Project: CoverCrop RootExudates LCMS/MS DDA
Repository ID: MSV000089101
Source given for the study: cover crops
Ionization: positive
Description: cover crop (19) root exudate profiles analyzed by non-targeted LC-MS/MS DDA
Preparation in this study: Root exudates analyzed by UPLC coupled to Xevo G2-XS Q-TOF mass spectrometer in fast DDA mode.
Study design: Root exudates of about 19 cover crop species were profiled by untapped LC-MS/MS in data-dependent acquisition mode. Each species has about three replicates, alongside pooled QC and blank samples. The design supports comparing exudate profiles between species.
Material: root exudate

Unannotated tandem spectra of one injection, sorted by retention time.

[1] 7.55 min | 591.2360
BIG PEAKS (> 30 %): 281.0771 / 290.6875 / 402.1993 / 477.2340 / 489.2405 / 553.5293

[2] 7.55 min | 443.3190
BIG PEAKS (> 30 %): 178.1238 / 214.1453
MID-SIZE PEAKS (5–30 %): 117.0799 / 149.0195 / 155.0327 / 173.0926 / 173.1352 / 178.1348 / 196.1420 / 199.0788 / 232.1498 / 232.1594 / 233.1290 / 236.1428 / 238.1480 / 245.2244 / 273.1226 / 286.2128 / 290.1137 / 306.1994 / 317.0750 / 329.9747 / 361.1295 / 386.1522 / 402.1557 / 403.1949 / 415.2112 / 427.1470

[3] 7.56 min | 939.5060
BIG PEAKS (> 30 %): 437.3404
MID-SIZE PEAKS (5–30 %): 163.0623 / 438.3425 / 595.3624 / 595.3834 / 596.3561 / 613.3679 / 614.3761
SMALL PEAKS (≤ 5 %): 111.0440 / 141.0174 / 147.0677 / 159.0312 / 217.1995 / 270.0591 / 305.0842 / 419.2067 / 426.2201 / 435.3396 / 455.3485 / 455.3694 / 599.2369 / 632.4041 / 736.2360 / 858.0213 / 905.5406 / 916.1702 / 916.2440 / 917.7250

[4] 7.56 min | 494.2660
BIG PEAKS (> 30 %): 119.0857 / 476.2884
MID-SIZE PEAKS (5–30 %): 99.0444 / 112.1159 / 121.1097 / 134.0968 / 136.1195 / 144.0722 / 148.1150 / 159.1199 / 161.1064 / 202.1250 / 207.0628 / 210.1575 / 213.0673 / 229.0576 / 271.1290 / 293.0921 / 300.2085 / 347.1819 / 358.2110 / 360.2100 / 360.2252 / 391.2540 / 395.0763 / 404.9011 / 413.0793 / 478.1685

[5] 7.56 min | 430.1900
BIG PEAKS (> 30 %): 109.1027 / 133.1065 / 137.0618 / 179.0685 / 180.0859 / 189.0173 / 196.0689 / 202.1224 / 238.1564 / 245.1242 / 265.1399 / 269.0927 / 287.1716 / 307.1642 / 310.3560 / 323.1528 / 358.0784 / 373.1998 / 385.2359 / 389.2393
MID-SIZE PEAKS (5–30 %): 132.1040 / 149.0205 / 172.1360 / 236.0160 / 246.2307 / 329.1462 / 341.2074 / 349.2622

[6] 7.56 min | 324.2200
BIG PEAKS (> 30 %): 97.0655 / 100.1131 / 102.0213 / 123.0814 / 125.0224 / 125.0670 / 126.0054 / 137.0977 / 147.1134 / 151.0423 / 161.1286 / 163.1486 / 164.1219 / 197.0875 / 207.1394 / 207.1493 / 211.1158 / 213.0985 / 214.9011 / 237.0458 / 243.0229 / 262.1302 / 270.2214 / 286.2665 / 306.1851 / 306.2281 / 307.1668 / 307.2271

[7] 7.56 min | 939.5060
BIG PEAKS (> 30 %): 437.3455 / 438.3432
MID-SIZE PEAKS (5–30 %): 85.0311 / 145.0510 / 147.1147 / 148.0717 / 273.1042 / 305.0888 / 419.3248 / 419.3587 / 438.3573 / 581.3497 / 601.4219 / 613.3734 / 718.8526 / 770.4449 / 793.4133 / 794.4940 / 812.5302 / 830.2877 / 864.9235 / 881.4334 / 905.5110 / 921.4085
SMALL PEAKS (≤ 5 %): 147.0641 / 684.4949 / 706.1409 / 740.9088

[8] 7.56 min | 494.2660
BIG PEAKS (> 30 %): 119.0891 / 198.1578 / 247.0612 / 361.2231 / 371.7830 / 476.2760
MID-SIZE PEAKS (5–30 %): 115.0601 / 146.0860 / 149.0272 / 175.0918 / 207.0668 / 207.0787 / 210.1550 / 231.0130 / 262.0993 / 267.1930 / 298.0909 / 309.1376 / 316.1558 / 320.2357 / 359.1460 / 360.2151 / 370.1487 / 388.7765 / 413.2169 / 458.2653 / 465.2279 / 476.2977

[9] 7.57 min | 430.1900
BIG PEAKS (> 30 %): 123.1236 / 149.0255 / 153.0923 / 175.0760 / 208.1356 / 253.0969 / 256.2575 / 261.0916 / 271.7277 / 277.1086 / 283.1444 / 310.3628 / 317.0565 / 331.0996 / 342.0834 / 349.0684 / 349.0841 / 371.2665 / 390.2284 / 392.2216 / 430.1922
MID-SIZE PEAKS (5–30 %): 273.1642 / 304.1646 / 337.2451 / 371.2247 / 371.8025 / 389.2113 / 398.9810

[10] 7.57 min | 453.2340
BIG PEAKS (> 30 %): 159.0778 / 221.1174
MID-SIZE PEAKS (5–30 %): 72.0445 / 85.0303 / 85.0372 / 97.0990 / 121.0634 / 155.1295 / 164.0853 / 165.1015 / 171.1292 / 175.1170 / 193.1294 / 196.1057 / 203.1041 / 209.1128 / 213.0562 / 265.1089 / 265.1213 / 320.2764 / 331.8015 / 349.1736 / 357.1319 / 401.3115 / 413.2065 / 413.8479 / 436.2770 / 453.2404

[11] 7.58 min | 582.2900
BIG PEAKS (> 30 %): 112.0872 / 119.0536 / 133.0692 / 134.0927 / 171.1105 / 189.1250 / 284.9438 / 295.1347 / 305.1121 / 335.0111 / 338.0434 / 339.1425 / 359.1291 / 409.2838 / 415.2631 / 450.3781 / 453.2222 / 468.2187 / 512.4596 / 519.3307 / 533.2150 / 541.2059 / 543.1515 / 544.2843 / 547.2882 / 554.2930 / 561.2872 / 573.3177

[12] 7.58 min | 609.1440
BIG PEAKS (> 30 %): 97.0825 / 207.0670 / 229.0488 / 249.0824 / 413.1304 / 456.2961 / 556.1801
MID-SIZE PEAKS (5–30 %): 89.0602 / 171.0060 / 207.0763 / 217.1144 / 229.0597 / 230.0531 / 323.1150 / 396.1626 / 413.1444 / 413.2246 / 414.1306 / 424.7417 / 435.0974 / 436.1103 / 439.0883 / 459.2559 / 493.6777 / 510.0309 / 556.5538 / 579.8065 / 591.2804

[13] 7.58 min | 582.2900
BIG PEAKS (> 30 %): 136.0847 / 139.1105 / 155.0089 / 207.1229 / 212.1543 / 223.0906 / 241.0836 / 251.1541 / 254.1117 / 261.0413 / 294.1789 / 366.1977 / 371.2674 / 374.2133 / 393.1687 / 398.2121 / 427.1122 / 443.7202 / 483.1218 / 500.9909 / 513.2390 / 541.2370 / 543.1521 / 547.1146 / 550.2698 / 553.2882 / 560.3136 / 573.8046

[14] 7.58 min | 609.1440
BIG PEAKS (> 30 %): 58.9706 / 229.0473 / 413.1298
MID-SIZE PEAKS (5–30 %): 89.0692 / 99.0107 / 149.0117 / 170.1452 / 179.1326 / 193.0519 / 207.0723 / 246.1056 / 247.0981 / 385.1005 / 388.1938 / 409.2357 / 414.3295 / 425.4030 / 435.0882 / 435.1011 / 436.1126 / 447.2632 / 448.3882 / 450.2129 / 568.1763 / 574.3700 / 585.2603 / 600.2927 / 605.3911

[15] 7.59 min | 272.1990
BIG PEAKS (> 30 %): 107.0898 / 117.0692 / 119.0846 / 129.0669 / 131.0837 / 185.1302 / 189.0634 / 213.1248 / 255.1000 / 272.1983
MID-SIZE PEAKS (5–30 %): 78.9855 / 93.0717 / 105.0737 / 106.0907 / 142.0636 / 143.0866 / 146.0950 / 147.9547 / 189.1497 / 191.0379 / 217.1621 / 227.1458 / 227.1839 / 229.1708 / 231.1533 / 254.1567 / 255.1142 / 256.2138

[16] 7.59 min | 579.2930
BIG PEAKS (> 30 %): 149.0271 / 149.0811 / 229.0559 / 245.1225 / 250.0590 / 308.1671 / 321.1173 / 333.1935 / 353.1686 / 381.1810 / 412.1701 / 413.2403 / 429.2466 / 444.9254 / 456.8445 / 473.3064 / 481.2820 / 502.5128 / 533.2682 / 534.1478 / 536.2712 / 539.2933 / 549.3444 / 550.2764 / 550.8015 / 551.2969 / 553.8260 / 570.8221

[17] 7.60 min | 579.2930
BIG PEAKS (> 30 %): 149.0921 / 350.1858 / 379.1989 / 448.0990 / 459.1661 / 464.4282 / 550.8019 / 557.1942 / 567.5038
MID-SIZE PEAKS (5–30 %): 187.1108 / 217.1090 / 243.0985 / 245.1252 / 269.0956 / 353.2156 / 355.1860 / 369.1282 / 371.1301 / 375.1986 / 395.1821 / 432.1629 / 441.1952 / 444.2715 / 474.2148 / 474.7263 / 543.2733 / 544.3802 / 570.7634

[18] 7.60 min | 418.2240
BIG PEAKS (> 30 %): 145.0994 / 168.1349 / 215.1968 / 233.1205 / 273.1973 / 280.2349 / 300.0644 / 309.2496 / 343.2218 / 347.1758 / 347.1887 / 349.1866 / 365.2393 / 375.2631 / 377.0450 / 378.1827 / 418.2280
MID-SIZE PEAKS (5–30 %): 155.1439 / 169.0974 / 171.0841 / 180.0745 / 216.2058 / 254.1326 / 266.0921 / 271.2460 / 281.0276 / 340.0659 / 366.1175

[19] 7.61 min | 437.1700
BIG PEAKS (> 30 %): 105.0703 / 111.0800 / 112.1179 / 149.1292 / 173.1316 / 175.1150 / 189.1284 / 195.0879 / 227.1154 / 251.1865 / 254.2417 / 275.8283 / 276.1284 / 281.1363 / 303.6966 / 317.2090 / 319.0607 / 391.2406 / 392.7870 / 420.3676
MID-SIZE PEAKS (5–30 %): 121.0672 / 133.0888 / 133.0987 / 241.1749 / 291.2080 / 402.1304 / 419.0816

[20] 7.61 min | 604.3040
BIG PEAKS (> 30 %): 107.0877 / 157.0495 / 211.9884 / 213.0930 / 219.1048 / 250.1271 / 250.1784 / 263.1435 / 269.0641 / 281.0428 / 297.0425 / 301.1724 / 316.7937 / 335.1069 / 355.0836 / 388.1963 / 398.1946 / 467.2332 / 490.4921 / 523.1541 / 546.1166 / 570.3411 / 575.3029 / 575.8123 / 576.1458 / 586.2198 / 595.2860 / 595.3405

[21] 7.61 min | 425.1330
BIG PEAKS (> 30 %): 84.0831 / 85.0691 / 95.0866 / 102.0694 / 133.0846 / 135.1169 / 140.0712 / 160.0453 / 211.0690 / 223.1151 / 238.1452 / 239.1317 / 240.1525 / 259.1011 / 266.9433 / 279.1546 / 292.1163 / 301.1377 / 321.8900 / 322.0517 / 349.1830 / 351.1405 / 366.1649 / 385.1411 / 385.2107 / 391.1821 / 393.1570 / 408.1852

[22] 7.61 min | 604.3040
BIG PEAKS (> 30 %): 87.0432 / 99.0628 / 107.0848 / 217.1269 / 245.1626 / 251.9926 / 258.1295 / 269.0969 / 331.1465 / 345.2102 / 346.1122 / 350.2309 / 352.6527 / 364.1032 / 369.1249 / 400.2279 / 413.1257 / 419.1720 / 442.2548 / 457.4916 / 470.2058 / 498.2239 / 513.1262 / 563.9009 / 568.2376 / 572.3082 / 575.2983 / 595.3165

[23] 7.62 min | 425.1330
BIG PEAKS (> 30 %): 88.0504 / 169.1441 / 222.1178 / 239.1792 / 243.1230 / 270.0680 / 307.1542 / 308.1636 / 330.0948 / 351.1542 / 365.1247 / 365.1535 / 384.2160 / 385.1334 / 385.1578 / 385.1992 / 408.3279
MID-SIZE PEAKS (5–30 %): 94.0240 / 147.0449 / 164.0422 / 204.0909 / 251.1510 / 260.1294 / 315.1886 / 348.1797 / 366.2569 / 389.2151 / 397.1352

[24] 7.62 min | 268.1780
BIG PEAKS (> 30 %): 81.0714 / 210.1306 / 211.1348 / 238.1601 / 239.1690
MID-SIZE PEAKS (5–30 %): 57.0751 / 67.0538 / 107.0466 / 113.0955 / 119.0350 / 123.1183 / 135.0287 / 165.0796 / 167.0706 / 175.1389 / 182.1095 / 184.1185 / 212.1462 / 224.1412 / 224.1498 / 225.1445 / 225.1526 / 226.1575 / 240.1724 / 252.0848 / 252.1841 / 253.1800 / 254.1871

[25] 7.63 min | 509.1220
BIG PEAKS (> 30 %): 265.1089 / 490.2348
MID-SIZE PEAKS (5–30 %): 121.1002 / 131.0427 / 150.0295 / 163.0468 / 171.1228 / 189.1739 / 198.0331 / 205.0415 / 205.0573 / 207.0698 / 239.1842 / 261.0321 / 263.0913 / 264.0775 / 265.1436 / 266.1157 / 269.0818 / 305.1104 / 369.2396 / 407.0731 / 421.1797 / 423.1334 / 435.2227 / 437.2160 / 481.0806
SMALL PEAKS (≤ 5 %): 169.1360

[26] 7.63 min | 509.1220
BIG PEAKS (> 30 %): 265.1075 / 481.0814 / 490.2285
MID-SIZE PEAKS (5–30 %): 107.0899 / 121.0336 / 149.0261 / 161.1341 / 165.0713 / 173.1472 / 187.1492 / 205.0523 / 207.0634 / 213.1735 / 259.1170 / 261.0342 / 261.1668 / 263.0932 / 266.1070 / 266.1199 / 321.1927 / 335.0318 / 362.9264 / 367.2997 / 393.2068 / 407.0821 / 407.0962 / 467.2686 / 481.1066

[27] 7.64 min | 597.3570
BIG PEAKS (> 30 %): 95.0839 / 147.1243 / 161.1303 / 189.1624 / 201.1683 / 215.1796 / 243.2117 / 245.1919 / 269.2222 / 326.1520 / 330.2404 / 421.3493 / 422.3598 / 490.7312 / 546.8559
MID-SIZE PEAKS (5–30 %): 99.0873 / 107.0851 / 133.1016 / 158.0314 / 228.1794 / 245.1997 / 385.1732 / 403.3261 / 409.1777 / 422.3431 / 423.3631 / 499.1964 / 579.3666

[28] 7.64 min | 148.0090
BIG PEAKS (> 30 %): 102.0340 / 130.0278
MID-SIZE PEAKS (5–30 %): 65.0387 / 79.0382 / 103.0384 / 115.0607 / 116.0642 / 120.0948
SMALL PEAKS (≤ 5 %): 74.0156 / 91.0625 / 92.0612 / 102.9187 / 105.0460 / 130.0657 / 132.0539

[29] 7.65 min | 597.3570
BIG PEAKS (> 30 %): 135.1283 / 149.1338 / 159.0921 / 159.1149 / 163.1531 / 177.1626 / 201.1719 / 225.1762 / 227.1768 / 245.1932 / 255.2066 / 259.2031 / 273.2226 / 279.2131 / 355.0905 / 377.3344 / 381.3110 / 403.3466 / 421.3572 / 426.2437 / 431.2377 / 475.3681 / 480.8707 / 491.2401 / 561.2422 / 572.3151 / 579.3821 / 597.3580

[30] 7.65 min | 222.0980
BIG PEAKS (> 30 %): 207.1056
MID-SIZE PEAKS (5–30 %): 91.0548 / 165.0644 / 165.0830 / 206.0965 / 208.1040
SMALL PEAKS (≤ 5 %): 93.0717 / 95.0861 / 96.9738 / 97.9654 / 103.0547 / 124.1200 / 135.0170 / 139.0567 / 149.0897 / 153.0900 / 154.1220 / 163.0330 / 166.0832 / 166.1671 / 179.0710 / 182.1021 / 189.0242 / 190.0546 / 192.0834 / 220.1188 / 220.1713 / 222.1006

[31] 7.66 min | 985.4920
BIG PEAKS (> 30 %): 985.4784
MID-SIZE PEAKS (5–30 %): 781.9716 / 886.4233 / 894.7274
SMALL PEAKS (≤ 5 %): 158.1029 / 287.0811 / 453.2189 / 479.2404 / 482.3078 / 611.2453 / 616.3698 / 653.2346 / 656.0517 / 673.2194 / 673.3693 / 700.5911 / 715.3096 / 763.0425 / 811.2928 / 859.9843 / 899.2219 / 936.3104 / 940.1606 / 953.8148 / 956.5025 / 969.4581 / 972.7619 / 980.6379

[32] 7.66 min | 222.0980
BIG PEAKS (> 30 %): 207.1053
MID-SIZE PEAKS (5–30 %): 206.0968 / 208.1039 / 208.1176
SMALL PEAKS (≤ 5 %): 97.0662 / 111.0246 / 154.0515 / 165.0648 / 165.0791 / 180.0939 / 192.0795 / 207.1280 / 218.1007

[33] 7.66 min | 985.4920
BIG PEAKS (> 30 %): 985.4805
MID-SIZE PEAKS (5–30 %): 192.1357 / 458.2519 / 483.3546 / 558.5633 / 644.3191 / 668.2800 / 668.6190 / 681.0343 / 706.9510 / 783.4413 / 801.6992 / 847.0586 / 903.9304 / 939.2705 / 967.7672
SMALL PEAKS (≤ 5 %): 465.3308 / 591.4567 / 756.3290 / 802.2814 / 822.8259 / 834.3810 / 853.4169 / 860.4730 / 863.9889 / 906.1987 / 925.4811 / 950.3947

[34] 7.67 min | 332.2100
BIG PEAKS (> 30 %): 200.2021
MID-SIZE PEAKS (5–30 %): 84.0458 / 86.0613 / 96.0435 / 114.0498 / 114.0558 / 132.0661 / 200.1900 / 201.2018 / 201.2106 / 204.1494 / 314.2817 / 314.2951 / 315.2937
SMALL PEAKS (≤ 5 %): 97.0299 / 102.0896 / 102.0963 / 105.0362 / 109.1014 / 130.0316 / 161.1405 / 187.0846 / 201.2199 / 218.1942 / 227.1781 / 271.2390 / 291.1608 / 314.2470

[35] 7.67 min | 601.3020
BIG PEAKS (> 30 %): 229.0509
MID-SIZE PEAKS (5–30 %): 89.0650 / 101.0616 / 149.0240 / 179.0722 / 207.0620 / 208.0704 / 229.0397 / 230.0490 / 314.0905 / 333.1827 / 337.1533 / 382.1155 / 402.7595 / 405.0890 / 459.3546 / 489.1140 / 519.2420 / 565.2849 / 571.2408 / 583.2311 / 590.3721
SMALL PEAKS (≤ 5 %): 225.1014 / 435.1065 / 436.2343 / 480.2737 / 518.2755 / 592.7852

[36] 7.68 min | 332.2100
BIG PEAKS (> 30 %): 200.2031
MID-SIZE PEAKS (5–30 %): 95.0871 / 96.0497 / 97.0325 / 114.0548 / 114.0612 / 132.0710 / 133.1028 / 183.1779 / 201.2097 / 314.2861 / 315.2931
SMALL PEAKS (≤ 5 %): 86.0662 / 91.0515 / 105.0340 / 115.0624 / 128.1115 / 133.0587 / 149.0484 / 190.0760 / 234.1618 / 249.1969 / 250.1891 / 254.1856 / 275.1656 / 291.2239 / 296.2370 / 314.2518

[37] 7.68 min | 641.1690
BIG PEAKS (> 30 %): 229.0506 / 229.0697
MID-SIZE PEAKS (5–30 %): 171.0131 / 207.0679 / 269.0945 / 435.0956 / 435.1128 / 623.3770
SMALL PEAKS (≤ 5 %): 133.0891 / 156.0871 / 248.1318 / 265.1184 / 313.0074 / 338.1955 / 350.1821 / 379.2743 / 413.1302 / 427.6863 / 430.2096 / 435.1368 / 453.1745 / 455.1982 / 474.1514 / 475.1766 / 480.2759 / 495.2784 / 514.0852 / 611.3087

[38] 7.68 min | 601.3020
BIG PEAKS (> 30 %): 229.0469 / 229.0598 / 601.3084
MID-SIZE PEAKS (5–30 %): 149.0250 / 171.0119 / 175.1028 / 183.1266 / 185.0671 / 207.0619 / 207.0755 / 222.1356 / 230.0521 / 230.0587 / 266.1226 / 280.1571 / 303.1104 / 355.0794 / 363.1856 / 372.2406 / 421.7204 / 465.1866 / 465.8679 / 498.2911 / 504.1558 / 556.3254 / 572.7930 / 573.3724 / 592.3326

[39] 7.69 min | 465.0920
BIG PEAKS (> 30 %): 317.1009
MID-SIZE PEAKS (5–30 %): 125.0607 / 318.1054
SMALL PEAKS (≤ 5 %): 103.0707 / 112.1102 / 114.0856 / 117.0764 / 149.0284 / 181.0588 / 200.0422 / 235.1254 / 263.0703 / 282.0536 / 317.0753 / 321.2161 / 329.1156 / 336.1676 / 366.2786 / 371.2067 / 383.0353 / 388.0508 / 405.1631 / 407.0920 / 415.1066 / 429.2550 / 448.2719

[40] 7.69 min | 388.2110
BIG PEAKS (> 30 %): 358.2300
MID-SIZE PEAKS (5–30 %): 359.2292 / 370.2279
SMALL PEAKS (≤ 5 %): 358.1908

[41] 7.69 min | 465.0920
BIG PEAKS (> 30 %): 317.0997
MID-SIZE PEAKS (5–30 %): 318.1063 / 425.1482
SMALL PEAKS (≤ 5 %): 79.0536 / 121.0414 / 128.0706 / 172.0354 / 224.9347 / 239.1194 / 239.1913 / 255.1161 / 259.1703 / 277.1185 / 281.0898 / 310.1559 / 318.0951 / 325.2325 / 343.1877 / 343.7700 / 366.1565 / 383.0264 / 389.2354 / 391.2852 / 419.3268 / 429.1024 / 429.2368 / 434.1306 / 462.1052

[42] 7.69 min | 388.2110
BIG PEAKS (> 30 %): 358.2285
MID-SIZE PEAKS (5–30 %): 359.2297 / 370.2249
SMALL PEAKS (≤ 5 %): 342.1995 / 370.2384

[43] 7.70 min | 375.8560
BIG PEAKS (> 30 %): 328.1836 / 359.2184 / 359.2326
MID-SIZE PEAKS (5–30 %): 88.9829 / 131.0516 / 137.0913 / 197.1207 / 197.1428 / 200.0636 / 209.0126 / 209.1264 / 218.0414 / 226.0924 / 230.1819 / 259.0948 / 284.1575 / 290.0757 / 295.0016 / 299.1136 / 305.2621 / 327.0925 / 328.1298 / 330.2841 / 346.2127 / 347.1177 / 347.1858 / 358.3144 / 360.2216

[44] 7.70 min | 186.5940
BIG PEAKS (> 30 %): 119.0735 / 156.0804 / 171.0975
MID-SIZE PEAKS (5–30 %): 77.0386 / 77.0460 / 91.0567 / 115.0573 / 117.0577 / 117.0659 / 119.0834 / 125.0758 / 127.0485 / 128.0565 / 128.0643 / 141.0671 / 145.0995 / 145.1089 / 149.0719 / 150.0784 / 153.0707 / 156.0894 / 157.0898 / 163.0917 / 164.0865 / 172.0897 / 172.1037 / 178.1036 / 179.1105

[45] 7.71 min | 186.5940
BIG PEAKS (> 30 %): 91.0565 / 118.0654 / 119.0737 / 129.0685 / 129.0762 / 141.0722 / 155.0740 / 156.0791 / 171.0933 / 171.1025 / 179.1109
MID-SIZE PEAKS (5–30 %): 77.0383 / 105.0685 / 115.0577 / 117.0723 / 120.0858 / 128.0598 / 143.0787 / 144.0832 / 149.0717 / 154.0779 / 157.0628 / 157.0885 / 157.0984 / 158.0815 / 163.0799 / 163.0872 / 164.0945

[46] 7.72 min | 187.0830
BIG PEAKS (> 30 %): 91.0562 / 127.0524 / 128.0597 / 128.0653 / 129.0651 / 130.0849 / 141.0711 / 142.0790 / 154.0772 / 171.0942 / 179.1070 / 179.1171
MID-SIZE PEAKS (5–30 %): 77.0383 / 105.0689 / 117.0705 / 129.0753 / 131.0921 / 142.0683 / 143.0854 / 145.1074 / 146.0660 / 149.0734 / 150.0734 / 156.0879 / 157.0623 / 157.0701 / 158.0839 / 172.0884

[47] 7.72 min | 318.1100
BIG PEAKS (> 30 %): 105.0361 / 237.0774 / 300.2727
MID-SIZE PEAKS (5–30 %): 77.0386 / 107.0927 / 115.0438 / 143.0849 / 149.0492 / 153.0830 / 162.1948 / 165.0785 / 170.1073 / 187.1100 / 197.0973 / 209.0674 / 209.0987 / 221.0776 / 227.0560 / 249.0685 / 257.1360 / 267.0823 / 274.1922 / 278.1012 / 282.2294 / 284.2570 / 297.1003 / 298.0984 / 301.1972

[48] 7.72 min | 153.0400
BIG PEAKS (> 30 %): 127.0536 / 151.0548
MID-SIZE PEAKS (5–30 %): 70.9814 / 80.0517 / 102.0471 / 112.0300 / 125.0469 / 126.9623 / 128.0520 / 128.0561 / 128.0706 / 150.0471

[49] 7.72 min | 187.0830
BIG PEAKS (> 30 %): 91.0548 / 91.0607 / 115.0628 / 128.0624 / 129.0702 / 141.0727 / 154.0843 / 157.0659 / 171.0919 / 172.0845 / 179.1102
MID-SIZE PEAKS (5–30 %): 59.9383 / 81.0700 / 91.0666 / 92.0585 / 102.0535 / 103.0548 / 117.0645 / 117.0712 / 118.0664 / 127.0591 / 129.0771 / 142.0749 / 153.0720 / 156.0854 / 156.0946 / 158.0680 / 179.1180

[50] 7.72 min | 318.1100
BIG PEAKS (> 30 %): 105.0362 / 165.0640 / 282.1772 / 297.0997 / 300.2178
MID-SIZE PEAKS (5–30 %): 135.0721 / 155.0526 / 171.1102 / 177.0413 / 197.0441 / 201.1358 / 219.0752 / 221.0818 / 223.1022 / 229.0720 / 237.0764 / 238.0798 / 239.0998 / 244.2121 / 265.0818 / 269.0987 / 269.1122 / 270.1074 / 277.1134 / 282.2211 / 298.1059 / 300.1960 / 300.2725

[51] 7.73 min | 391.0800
BIG PEAKS (> 30 %): 253.0553 / 313.0775
MID-SIZE PEAKS (5–30 %): 104.0599 / 105.0391 / 116.0584 / 164.9326 / 172.0102 / 181.0536 / 187.0827 / 203.0769 / 223.1124 / 237.0602 / 241.1092 / 247.1667 / 253.0464 / 254.0642 / 285.0819 / 292.0975 / 314.0666 / 314.0757 / 323.0528 / 329.2426 / 331.0880 / 351.2104 / 355.2210 / 373.2514 / 374.1914 / 391.0810
